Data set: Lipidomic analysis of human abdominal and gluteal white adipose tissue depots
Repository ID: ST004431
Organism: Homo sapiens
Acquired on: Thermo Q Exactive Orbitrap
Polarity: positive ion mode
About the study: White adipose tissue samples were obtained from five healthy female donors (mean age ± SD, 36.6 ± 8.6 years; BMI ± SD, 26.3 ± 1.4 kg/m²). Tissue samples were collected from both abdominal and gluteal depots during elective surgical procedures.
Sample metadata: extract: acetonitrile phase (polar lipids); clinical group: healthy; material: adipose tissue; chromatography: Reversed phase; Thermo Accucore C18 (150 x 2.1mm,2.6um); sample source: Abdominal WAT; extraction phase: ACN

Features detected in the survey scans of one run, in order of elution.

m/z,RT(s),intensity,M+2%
485.3618,421,1.4e5,-
434.3761,421,1.1e5,-
518.4063,421,1.1e5,-
463.3797,421,9.8e4,-
354.8952,421,8.2e4,-
272.2226,421,5.2e4,-
362.9270,424,4.6e5,-
647.5138,424,2.6e5,-
326.3425,424,2.3e5,-
502.4116,424,2.0e5,-
971.7537,424,1.2e5,-
756.5558,424,9.2e4,-
659.2886,424,8.9e4,-
964.7831,424,8.4e4,-
365.2784,424,7.5e4,-
260.1579,424,6.4e4,-
257.1001,424,6.2e4,-
292.8642,424,5.6e4,-
670.5637,424,5.5e4,-
580.2299,424,5.1e4,-
784.5874,424,4.8e4,-
563.8229,424,4.7e4,-
436.8717,427,1.9e5,-
437.8761,427,1.7e5,-
612.1653,427,1.4e5,-
530.4429,427,1.1e5,-
517.9038,427,1.0e5,-
573.8511,427,9.6e4,-
478.8450,427,7.8e4,-
683.3681,427,7.1e4,-
546.8329,427,6.6e4,-
562.8189,427,6.5e4,-
411.1729,427,6.0e4,-
376.2706,427,5.9e4,-
532.8833,427,5.6e4,-
326.2332,427,5.1e4,-
373.9008,427,5.0e4,-
420.2979,427,4.5e4,-
504.3216,427,4.4e4,-
561.1110,427,4.2e4,-
420.8859,429,3.1e5,-
379.9174,429,1.9e5,-
371.1021,429,1.6e5,-
504.8605,429,1.4e5,-
317.8862,429,1.2e5,-
369.8886,429,1.2e5,-
355.0706,429,9.0e4,-
445.3686,429,8.8e4,-
427.8475,429,5.8e4,-
445.1217,429,5.5e4,-
630.8064,429,5.2e4,-
838.6419,429,5.1e4,-
558.4740,429,4.8e4,-
271.1906,429,4.7e4,-
673.5295,432,5.0e5,-
488.8737,432,2.3e5,-
426.8425,432,1.2e5,-
710.4917,432,1.1e5,-
494.8306,432,9.1e4,-
400.4160,432,8.1e4,-
969.7390,432,7.6e4,-
759.5744,432,7.2e4,-
294.2412,432,6.8e4,-
340.9324,432,4.9e4,-
477.0981,432,4.8e4,-
746.5646,432,4.6e4,-
325.2380,432,4.3e4,-
453.3441,432,4.3e4,-
345.2646,432,3.9e4,-
349.2873,435,2.0e5,-
640.8357,435,6.7e4,-
558.8584,435,5.6e4,-
601.4414,435,5.2e4,-
475.3109,435,4.6e4,-
420.4059,437,2.3e5,-
358.8548,437,1.1e5,-
427.3582,437,1.1e5,-
572.8480,437,8.7e4,-
403.3792,437,8.5e4,-
507.1393,440,5.8e4,-
709.8264,440,5.6e4,-
301.9010,440,4.9e4,-
281.2118,440,4.5e4,-
776.5803,443,9.2e4,-
589.8383,443,4.5e4,-
859.6083,445,6.0e4,-
261.0931,445,4.9e4,-
295.2127,445,4.4e4,-
582.3746,448,1.8e5,-
473.3614,448,8.6e4,-
584.3810,448,7.7e4,-
426.3225,451,1.3e5,-
376.3794,451,1.0e5,-
851.6383,451,9.8e4,-
359.3529,451,8.4e4,-
395.2891,451,6.3e4,-
719.8557,451,5.3e4,-
439.8729,451,4.8e4,-
496.5102,453,5.5e4,-
342.8695,453,5.4e4,-
